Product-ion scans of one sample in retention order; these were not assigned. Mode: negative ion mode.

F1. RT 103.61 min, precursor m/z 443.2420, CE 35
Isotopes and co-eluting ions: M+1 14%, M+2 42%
strong (>30%): 399.3545 400.3739 407.3661 425.4292
medium (5-30%): 341.2854 371.2760 385.4486 389.4040 397.2579 405.3540

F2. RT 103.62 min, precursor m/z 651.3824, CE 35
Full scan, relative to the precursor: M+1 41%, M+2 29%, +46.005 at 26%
strong (>30%): 597.3630 615.3199
medium (5-30%): 577.4294 589.5751 606.8770 607.5707 619.5340 624.9097 633.5196 635.6418

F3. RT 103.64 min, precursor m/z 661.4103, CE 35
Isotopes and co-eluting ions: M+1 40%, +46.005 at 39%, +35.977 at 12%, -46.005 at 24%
strong (>30%): 433.2549 557.3388 597.1348 615.3329
medium (5-30%): 539.5302 579.7840 597.7474 617.3218 643.8055 645.2234

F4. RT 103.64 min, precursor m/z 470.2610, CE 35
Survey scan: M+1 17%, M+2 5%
strong (>30%): 426.4145 451.4341
medium (5-30%): 389.3426 425.6595 452.3665 453.5435 455.0657 456.1184
weak (<5%): 391.6740 441.4855

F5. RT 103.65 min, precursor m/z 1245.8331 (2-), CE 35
strong (>30%): 539.4984 542.6831 581.4435 738.4841 775.8213 1063.9684 1182.2615
medium (5-30%): 541.5070 1202.2585 1226.0386

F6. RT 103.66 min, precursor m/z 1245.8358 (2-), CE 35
strong (>30%): 542.4984 978.8182 1184.2944
medium (5-30%): 601.3531 1093.8979 1182.0784 1226.6874 1227.9714

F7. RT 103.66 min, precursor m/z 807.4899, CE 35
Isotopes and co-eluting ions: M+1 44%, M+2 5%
strong (>30%): 277.2911 760.4447 761.3253
medium (5-30%): 247.3061 249.2066 265.1909 293.3268 485.1011 513.2183
weak (<5%): 275.3437

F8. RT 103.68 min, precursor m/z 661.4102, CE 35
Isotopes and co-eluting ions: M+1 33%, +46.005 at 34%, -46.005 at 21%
strong (>30%): 539.3707 597.3837 615.3737
medium (5-30%): 406.2197 433.4178 521.4013 557.0429 571.6146 617.8234 624.5353

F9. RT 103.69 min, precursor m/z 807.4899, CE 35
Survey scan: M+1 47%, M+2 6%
strong (>30%): 265.2240 277.2993 760.6051 761.3682
medium (5-30%): 247.1794 249.2533 253.1375 293.3373 501.1518 512.9399

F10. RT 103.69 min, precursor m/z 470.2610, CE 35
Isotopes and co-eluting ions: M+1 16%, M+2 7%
strong (>30%): 426.2452 451.4594 452.5460
medium (5-30%): 280.0866 297.3419 408.9499 453.4574
weak (<5%): 326.3528 359.0761 391.4251

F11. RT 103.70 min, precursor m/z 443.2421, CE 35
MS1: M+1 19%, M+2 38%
strong (>30%): 399.3163 407.3847 425.3914
medium (5-30%): 337.2385 355.4016 365.2033 381.4711 389.2724 398.2719 428.5147

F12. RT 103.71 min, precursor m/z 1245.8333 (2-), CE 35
strong (>30%): 542.7442 580.1958 785.8625 823.8120 1099.7438
medium (5-30%): 993.7460

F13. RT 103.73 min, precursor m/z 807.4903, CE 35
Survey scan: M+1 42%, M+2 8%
strong (>30%): 265.2470 277.3300 760.4003 761.2328
medium (5-30%): 247.2221 482.9969 501.2963 513.3135
weak (<5%): 253.1208 763.5853

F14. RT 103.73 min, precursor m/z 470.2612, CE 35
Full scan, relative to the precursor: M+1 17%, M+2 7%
strong (>30%): 426.2451 451.3415 452.3580
medium (5-30%): 339.4211 409.0683 423.3525
weak (<5%): 398.2734 416.9795 442.9947 455.2971

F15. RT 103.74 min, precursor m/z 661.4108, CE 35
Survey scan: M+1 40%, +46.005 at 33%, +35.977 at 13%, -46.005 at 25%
strong (>30%): 597.3217 615.4755
medium (5-30%): 433.4285 539.5040 557.3771 579.4229 625.4266 629.6656 643.5031 645.4413

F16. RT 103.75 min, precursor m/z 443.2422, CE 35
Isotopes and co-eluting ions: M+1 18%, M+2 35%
strong (>30%): 399.3969 407.4445 425.4405
medium (5-30%): 315.3799 335.1740 387.3152 400.3551 406.7385 415.4056 434.3445

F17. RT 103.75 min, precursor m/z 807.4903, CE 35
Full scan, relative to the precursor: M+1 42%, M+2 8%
strong (>30%): 265.1871 277.2723 278.3007 761.0644 762.2043
medium (5-30%): 266.3063 502.2156 513.1157 514.0630 790.6859

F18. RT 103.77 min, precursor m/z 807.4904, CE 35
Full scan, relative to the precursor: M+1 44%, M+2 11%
strong (>30%): 277.2625 760.4356 761.3836
medium (5-30%): 247.1797 253.2236 483.0452 513.0732 789.6369
weak (<5%): 501.3417 759.1628

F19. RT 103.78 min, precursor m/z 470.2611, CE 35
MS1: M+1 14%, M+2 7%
strong (>30%): 426.3891 451.3420
medium (5-30%): 390.6890 396.1469 409.4361 425.7720 450.1328 452.4063 453.4905 454.3517

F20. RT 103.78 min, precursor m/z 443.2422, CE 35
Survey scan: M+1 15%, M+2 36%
strong (>30%): 371.2642 399.4475 425.3989
medium (5-30%): 293.2206 297.2809 355.2580 381.1003 389.3735 424.7585 433.1628

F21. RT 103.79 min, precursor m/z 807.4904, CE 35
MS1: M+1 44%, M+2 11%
strong (>30%): 265.1750 277.2570 278.3080 761.3853 762.3460
medium (5-30%): 501.4196 513.2177 514.2021 743.0356 789.7624

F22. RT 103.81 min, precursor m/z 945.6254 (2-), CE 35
strong (>30%): 882.0289 927.8840
medium (5-30%): 359.0341 616.2074 639.1486 699.9921 725.8475 887.8547 899.8832 928.7265

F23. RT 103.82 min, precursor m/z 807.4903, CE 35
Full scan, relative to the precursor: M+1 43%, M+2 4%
strong (>30%): 265.1911 277.3194 760.4641 761.3252
medium (5-30%): 235.1850 246.9202 482.9827 501.1862 513.0482 763.0256

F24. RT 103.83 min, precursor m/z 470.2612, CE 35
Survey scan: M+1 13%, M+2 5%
strong (>30%): 426.3905 451.4745
medium (5-30%): 425.7227 434.6582 452.4825 453.3232
weak (<5%): 213.1324 396.7938 442.4425 443.3575

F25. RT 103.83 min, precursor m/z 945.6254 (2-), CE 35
strong (>30%): 880.9954
medium (5-30%): 873.4603 899.1967 901.0416 927.5987
weak (<5%): 589.4807 692.6059 713.4750 829.2661

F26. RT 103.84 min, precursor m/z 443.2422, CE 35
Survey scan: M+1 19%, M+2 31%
strong (>30%): 399.4761 407.4180 425.4320
medium (5-30%): 277.1176 292.9855 381.2595 382.3385 388.8733 398.7459 401.2672

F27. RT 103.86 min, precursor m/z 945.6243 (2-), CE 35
strong (>30%): 882.0945 927.7246
medium (5-30%): 477.7470 633.3651 773.1583 775.6684 859.9012 873.0186 892.0519 928.8863

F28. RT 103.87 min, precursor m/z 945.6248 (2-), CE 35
strong (>30%): 881.1161
medium (5-30%): 927.5666
weak (<5%): 891.7611 900.7413 928.6582

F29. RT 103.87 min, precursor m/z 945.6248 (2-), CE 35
strong (>30%): 881.8794 928.3887
medium (5-30%): 605.7414 773.5203 804.0174 885.2708 902.1896 902.8751 904.6522 929.0760

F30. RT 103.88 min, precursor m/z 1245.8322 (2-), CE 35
strong (>30%): 957.9591 1247.3978
medium (5-30%): 417.0717 856.0918

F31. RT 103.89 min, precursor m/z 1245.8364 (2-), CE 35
strong (>30%): 761.5914

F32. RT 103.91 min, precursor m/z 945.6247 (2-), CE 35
strong (>30%): 277.4842 854.5258 882.0735 927.6536 928.5344
medium (5-30%): 517.3177 607.6511 616.2079 772.7708 887.2510

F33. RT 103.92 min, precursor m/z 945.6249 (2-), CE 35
strong (>30%): 881.0867
weak (<5%): 900.9340 927.9313

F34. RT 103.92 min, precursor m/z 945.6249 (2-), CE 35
strong (>30%): 635.7012 881.9998 928.5870
medium (5-30%): 397.2246 652.1683 698.1514 858.8497 864.9649 910.4405 914.2744

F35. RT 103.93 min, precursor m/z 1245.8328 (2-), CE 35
strong (>30%): 357.2680 1227.4028
medium (5-30%): 646.3881 1207.2231 1211.7292 1228.3445

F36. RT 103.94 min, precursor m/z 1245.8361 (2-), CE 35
strong (>30%): 1167.8049 1174.4944 1224.4229 1231.3351
medium (5-30%): 1201.8608

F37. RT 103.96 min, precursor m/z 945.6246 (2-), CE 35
strong (>30%): 397.2449 675.3068 901.9294 907.3416 909.2147 927.6851
medium (5-30%): 277.3747 647.3008 764.5641 882.1076

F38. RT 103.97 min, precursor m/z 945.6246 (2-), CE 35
strong (>30%): 880.9858
medium (5-30%): 415.2784 901.1608 925.2296 927.7406
weak (<5%): 397.1222 571.9880 888.1169 907.3902 909.5292

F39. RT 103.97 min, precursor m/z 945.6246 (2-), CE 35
strong (>30%): 882.0303
medium (5-30%): 277.2288 379.2640 397.1971 616.2700 854.9039 890.5843 908.1205 928.7697 947.4931

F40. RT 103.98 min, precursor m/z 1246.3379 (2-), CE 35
strong (>30%): 541.6814 579.9565 583.9428 599.8939 625.9720 899.9264 968.0383 1025.1642 1164.0292 1181.6244

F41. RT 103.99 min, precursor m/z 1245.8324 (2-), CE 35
strong (>30%): 413.1769 859.3939 915.6986 1044.6257 1081.6377
medium (5-30%): 788.0909 1201.2963

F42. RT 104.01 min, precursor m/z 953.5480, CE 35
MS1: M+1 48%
strong (>30%): 467.8833 608.6378 727.4200 870.2233 907.2450 935.1075
medium (5-30%): 434.2971 684.3720 698.4977 892.1350

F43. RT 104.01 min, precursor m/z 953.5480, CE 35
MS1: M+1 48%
strong (>30%): 354.0104 697.7147 699.6247 701.5381 803.8358 908.5078 925.8732 936.0768 938.1690 939.7530

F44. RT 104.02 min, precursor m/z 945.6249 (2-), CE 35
strong (>30%): 277.2786 379.3024 397.1898 415.3758 629.4022 657.3100 882.2451 906.9090 907.7422 909.4001

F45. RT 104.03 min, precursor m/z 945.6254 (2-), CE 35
strong (>30%): 881.0753
medium (5-30%): 277.2878 379.2219 397.2456 629.2462 647.2672 657.1198 675.3881 907.4666 909.2398

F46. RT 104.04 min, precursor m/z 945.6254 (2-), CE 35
strong (>30%): 379.1417 397.3120 647.1118 657.4685 658.2182 676.1338 881.9721 908.1057 928.4850
medium (5-30%): 910.3397

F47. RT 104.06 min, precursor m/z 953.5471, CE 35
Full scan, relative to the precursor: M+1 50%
strong (>30%): 623.2751 657.3771 906.9981 907.7872 934.6113
medium (5-30%): 295.2832 748.7840 782.8088 806.4531 936.8401

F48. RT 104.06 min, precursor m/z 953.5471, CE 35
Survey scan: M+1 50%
strong (>30%): 699.9194 701.7422 707.2419 827.3912 907.9249 918.8588 936.3781 938.0095
medium (5-30%): 610.7117 624.2254

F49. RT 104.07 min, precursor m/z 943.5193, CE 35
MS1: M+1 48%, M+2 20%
strong (>30%): 379.2003 397.2641 629.1591 647.2399 657.1928 675.2811 907.3325
medium (5-30%): 277.2213 415.2937 924.7952

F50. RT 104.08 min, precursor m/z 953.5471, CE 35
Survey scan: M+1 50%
strong (>30%): 901.7216 926.8796 939.0831
medium (5-30%): 645.3730 662.6011 701.1969 915.2612 918.5165 934.9300 936.9977

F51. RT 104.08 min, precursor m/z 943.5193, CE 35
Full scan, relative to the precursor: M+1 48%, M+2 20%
strong (>30%): 277.2331 379.1229 397.2108 629.2072 647.2743 657.1661 675.2007 907.3254
medium (5-30%): 415.2458 908.2662

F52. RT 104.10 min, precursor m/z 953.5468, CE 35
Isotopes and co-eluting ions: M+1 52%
strong (>30%): 907.2345 935.8932
medium (5-30%): 593.1423 629.3204 725.1931 780.6655 830.7487 897.1254 915.5428 937.8542

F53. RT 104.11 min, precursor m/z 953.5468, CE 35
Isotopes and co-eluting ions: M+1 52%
strong (>30%): 434.2103 525.8580 613.2139 669.2392 699.9752 717.1076 787.0577 880.3234 936.5386 938.2281

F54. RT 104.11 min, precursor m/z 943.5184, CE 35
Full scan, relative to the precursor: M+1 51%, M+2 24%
strong (>30%): 277.3195 379.1547 397.2075 629.2224 647.2266 657.2750 675.1775 907.4024
medium (5-30%): 415.3544 925.6649

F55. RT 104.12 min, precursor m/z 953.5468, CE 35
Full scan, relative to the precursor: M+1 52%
strong (>30%): 467.0938 700.8151 863.0648 911.4431 936.0549
medium (5-30%): 415.4979 642.2840 834.3011 838.7049 908.5919

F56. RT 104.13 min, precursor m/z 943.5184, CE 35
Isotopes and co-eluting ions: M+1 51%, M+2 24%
strong (>30%): 379.1136 397.1708 415.2963 629.1190 647.1544 657.1462 675.2463 907.2980
medium (5-30%): 277.2531 908.2252

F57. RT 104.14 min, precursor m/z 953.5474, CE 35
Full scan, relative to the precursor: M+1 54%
strong (>30%): 907.2844
medium (5-30%): 378.8341 495.5472 629.0659 657.1525 824.2719 873.9950 935.5795
weak (<5%): 719.6802 917.6464

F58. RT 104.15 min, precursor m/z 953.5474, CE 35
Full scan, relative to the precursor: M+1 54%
strong (>30%): 699.8093 907.3083 909.6536 938.1462
medium (5-30%): 395.7440 553.4150 629.4211 720.7680 724.8030 908.4042

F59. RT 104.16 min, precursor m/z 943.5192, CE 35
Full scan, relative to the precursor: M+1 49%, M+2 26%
strong (>30%): 379.1436 397.1732 629.2062 657.1985 675.3481 907.3456
medium (5-30%): 277.3408 415.3308 647.1808 924.5447

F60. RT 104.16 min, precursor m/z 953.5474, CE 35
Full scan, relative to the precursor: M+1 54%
strong (>30%): 677.2164 694.0784 805.7167 827.5026 909.1887 911.5616 927.7266 938.6364
medium (5-30%): 567.3420 877.7261

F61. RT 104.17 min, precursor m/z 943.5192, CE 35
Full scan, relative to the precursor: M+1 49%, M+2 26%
strong (>30%): 277.2473 379.1730 397.2437 629.1441 647.2731 657.2502 675.2148 907.2552
medium (5-30%): 415.3283 908.3043

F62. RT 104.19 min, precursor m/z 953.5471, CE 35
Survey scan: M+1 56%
strong (>30%): 907.2125
medium (5-30%): 533.2661 590.3301 657.3417 675.4664 908.6697 935.4254
weak (<5%): 578.3700 863.4499 891.9788

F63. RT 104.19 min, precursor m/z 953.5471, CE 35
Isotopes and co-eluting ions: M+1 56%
strong (>30%): 907.2069
medium (5-30%): 629.2186 657.2253
weak (<5%): 675.2922

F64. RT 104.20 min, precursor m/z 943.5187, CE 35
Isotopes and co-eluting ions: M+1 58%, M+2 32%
strong (>30%): 277.3237 379.2457 397.2471 629.1646 647.3320 657.1979 907.3429
medium (5-30%): 415.2856 675.4321 925.5572

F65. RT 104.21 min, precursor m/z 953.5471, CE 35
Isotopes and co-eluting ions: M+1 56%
strong (>30%): 525.2319 703.8607 901.5366 909.4330 937.4311 939.5437
medium (5-30%): 623.4890 701.0438 907.3062 917.2159

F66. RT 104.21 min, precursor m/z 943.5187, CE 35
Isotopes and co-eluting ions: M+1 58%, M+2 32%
strong (>30%): 379.1771 397.1503 629.1912 657.1672 907.3206
medium (5-30%): 277.1856 415.2569 647.2086 675.2271 908.4372

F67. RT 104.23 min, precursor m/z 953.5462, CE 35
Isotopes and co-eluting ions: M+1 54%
strong (>30%): 907.2441
medium (5-30%): 379.2339 629.2100 657.0770 731.7183 865.6032 909.3361 910.6782 915.7439 935.5766

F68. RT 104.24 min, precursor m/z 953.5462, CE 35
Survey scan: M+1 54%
strong (>30%): 907.2321
medium (5-30%): 629.2184 657.2725
weak (<5%): 379.1587 647.2025

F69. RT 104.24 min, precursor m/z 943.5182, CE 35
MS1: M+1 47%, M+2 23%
strong (>30%): 379.2391 397.2576 415.3262 629.2317 657.1461 907.2956
medium (5-30%): 277.2458 647.1447 675.1414 924.4682

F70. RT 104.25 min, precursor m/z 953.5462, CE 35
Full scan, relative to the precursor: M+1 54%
strong (>30%): 908.3046 909.3056
medium (5-30%): 339.3313 625.7350 629.1297 818.0249 882.6093 893.7557 919.6190 938.5729

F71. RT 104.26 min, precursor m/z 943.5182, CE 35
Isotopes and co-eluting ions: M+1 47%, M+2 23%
strong (>30%): 379.1677 397.1797 629.1601 657.1420 907.2051
medium (5-30%): 277.3114 415.2977 647.2634 658.0487 675.1422

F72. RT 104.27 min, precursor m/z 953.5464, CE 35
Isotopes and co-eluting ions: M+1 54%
strong (>30%): 907.2684
medium (5-30%): 379.1757 498.5083 611.5109 629.1454 675.0540 821.6401 867.0392 893.4863 934.7002

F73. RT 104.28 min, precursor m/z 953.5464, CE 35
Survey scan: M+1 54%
strong (>30%): 907.2216
medium (5-30%): 629.2224 657.1610
weak (<5%): 379.2090 675.3210

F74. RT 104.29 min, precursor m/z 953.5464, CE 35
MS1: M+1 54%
strong (>30%): 908.3087 909.5992
medium (5-30%): 379.3306 582.0644 630.2713 826.7333 831.0027 881.7604 923.5483 936.9038

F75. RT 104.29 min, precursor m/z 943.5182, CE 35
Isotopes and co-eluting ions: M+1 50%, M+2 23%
strong (>30%): 379.2295 397.2295 629.1207 657.2274 675.3445 907.1845
medium (5-30%): 277.3433 415.3160 647.2491 924.4323

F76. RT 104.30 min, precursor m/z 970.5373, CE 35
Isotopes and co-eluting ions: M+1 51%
strong (>30%): 585.4692 606.4338 926.7213 952.0791
medium (5-30%): 306.3425 517.8228 627.5921 641.7108 924.4086 925.3755

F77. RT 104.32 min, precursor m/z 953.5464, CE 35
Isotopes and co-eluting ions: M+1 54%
strong (>30%): 907.2590
medium (5-30%): 379.0964 650.0494 657.3000 906.6421 921.2160
weak (<5%): 481.4045 629.5026 819.5976 935.6075

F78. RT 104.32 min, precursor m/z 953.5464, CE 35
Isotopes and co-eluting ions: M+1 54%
strong (>30%): 907.2346
medium (5-30%): 629.2428 657.3025
weak (<5%): 379.2418 675.2048

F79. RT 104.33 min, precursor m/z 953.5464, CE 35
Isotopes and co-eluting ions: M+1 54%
strong (>30%): 909.2064
medium (5-30%): 287.3159 519.1293 585.4120 659.2703 781.7275 875.4864 908.0068 912.0234 917.4511

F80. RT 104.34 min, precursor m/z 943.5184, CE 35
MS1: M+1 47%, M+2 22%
strong (>30%): 277.3327 379.1854 397.2784 629.2529 657.2066 907.2737
medium (5-30%): 415.2728 647.2668 675.2090 924.8647

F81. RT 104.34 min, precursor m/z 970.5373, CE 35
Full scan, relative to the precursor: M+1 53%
strong (>30%): 891.0888 951.9728 952.9543
medium (5-30%): 585.8508 657.4371 664.3391 766.7922 820.8731 899.7438 927.2011

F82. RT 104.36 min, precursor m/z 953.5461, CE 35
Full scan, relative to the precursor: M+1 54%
strong (>30%): 907.2501
medium (5-30%): 278.0478 523.2830 629.4023 657.1328 675.2967 825.1506 880.7666 893.5801 936.1035

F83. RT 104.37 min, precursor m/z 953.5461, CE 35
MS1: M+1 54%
strong (>30%): 907.2150
medium (5-30%): 629.2387 657.2707
weak (<5%): 379.1855 675.2968

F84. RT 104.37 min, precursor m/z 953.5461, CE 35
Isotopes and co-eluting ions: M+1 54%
strong (>30%): 838.5443 907.7710 908.6943 909.5324
medium (5-30%): 379.3897 648.8132 658.4092 676.5970 779.7781 876.2150

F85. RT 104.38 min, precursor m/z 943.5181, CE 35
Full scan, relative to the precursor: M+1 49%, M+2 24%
strong (>30%): 379.2139 397.1400 629.2396 657.3413 675.2285 907.1509
medium (5-30%): 277.3223 305.2525 415.2313 647.2115

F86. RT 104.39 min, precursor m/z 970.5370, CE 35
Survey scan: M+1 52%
strong (>30%): 481.7968 767.1544 834.8671 924.5936 926.5085 952.6367
medium (5-30%): 758.4302 797.4615 846.7241 951.5738

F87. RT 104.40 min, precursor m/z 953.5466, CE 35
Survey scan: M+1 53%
strong (>30%): 907.2219
medium (5-30%): 361.4045 379.1913 397.2429 629.2236 657.2499 725.3190 910.6702 917.6944 935.7459

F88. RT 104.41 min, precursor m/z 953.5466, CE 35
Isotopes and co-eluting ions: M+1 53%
strong (>30%): 907.2319
medium (5-30%): 657.2460
weak (<5%): 629.2208 647.2540

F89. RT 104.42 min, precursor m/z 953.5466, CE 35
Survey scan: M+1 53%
strong (>30%): 909.3344
medium (5-30%): 689.6861 700.6315 746.1697 813.5687 831.9079 844.0385 908.4062 911.8127 939.2768

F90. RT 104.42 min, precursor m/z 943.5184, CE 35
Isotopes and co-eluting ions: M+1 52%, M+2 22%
strong (>30%): 277.3450 379.2352 397.1993 629.1548 657.2245 675.2706 907.3709
medium (5-30%): 415.2136 647.1879 924.6852

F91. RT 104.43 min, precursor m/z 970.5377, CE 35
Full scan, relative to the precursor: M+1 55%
strong (>30%): 923.7061 924.7707 951.7351 952.6624
medium (5-30%): 584.4615 702.9093 768.0434 920.0339 925.6299 939.5468

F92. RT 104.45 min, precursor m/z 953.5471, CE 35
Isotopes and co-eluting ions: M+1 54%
strong (>30%): 907.3510
medium (5-30%): 502.5754 557.6877 643.1861 657.1563 695.0411 698.2797 805.0291 873.6528 923.4541

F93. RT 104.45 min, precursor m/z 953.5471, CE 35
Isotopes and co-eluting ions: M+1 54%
strong (>30%): 907.2199
medium (5-30%): 629.3505 657.2206
weak (<5%): 379.1438 647.2616

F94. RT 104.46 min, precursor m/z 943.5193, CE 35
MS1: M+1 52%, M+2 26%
strong (>30%): 379.1435 397.2201 629.2391 657.2829 907.1902
medium (5-30%): 277.3471 415.2760 647.4140 675.2486 924.4216

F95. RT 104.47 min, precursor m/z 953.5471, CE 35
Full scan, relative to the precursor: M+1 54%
strong (>30%): 514.1230 525.4932 681.4807 726.6545 811.5636 835.6770 881.9178 917.1561 937.3742 939.1708

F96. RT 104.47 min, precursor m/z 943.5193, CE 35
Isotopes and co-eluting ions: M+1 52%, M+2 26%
strong (>30%): 379.1849 397.1879 629.1526 657.1016 907.2490
medium (5-30%): 277.1748 415.1643 647.1716 658.2303 675.2745

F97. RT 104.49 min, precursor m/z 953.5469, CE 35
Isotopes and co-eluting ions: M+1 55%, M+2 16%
strong (>30%): 907.3732
medium (5-30%): 397.3445 629.2095 657.0473 935.7287
weak (<5%): 379.2317 641.2795 646.6589 909.9130 934.5583

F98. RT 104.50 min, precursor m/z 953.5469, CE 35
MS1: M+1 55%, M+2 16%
strong (>30%): 907.2083
medium (5-30%): 629.2481 657.1937
weak (<5%): 397.3109 675.3052 908.3928 938.0458

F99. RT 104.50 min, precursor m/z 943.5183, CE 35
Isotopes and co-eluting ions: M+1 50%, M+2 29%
strong (>30%): 379.1213 397.2307 657.2360 675.2960 907.3148
medium (5-30%): 277.2992 415.2890 629.1466 647.1959 925.5289

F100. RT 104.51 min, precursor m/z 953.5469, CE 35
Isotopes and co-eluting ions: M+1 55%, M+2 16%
strong (>30%): 521.7451 569.4039 624.9058 670.6896 900.6624 912.1970 923.4602 938.3543 939.0808 945.7523

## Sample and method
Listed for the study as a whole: Petroselinum crispum, blank sample
MS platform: LTQ-FT (Thermo Fisher Scientific)
This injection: organism: Petroselinum crispum; cultivar: Paramount; tissue: shoot; treatment: cultivation shelf grown
Project: LC-MS analysis of parsley
Accession: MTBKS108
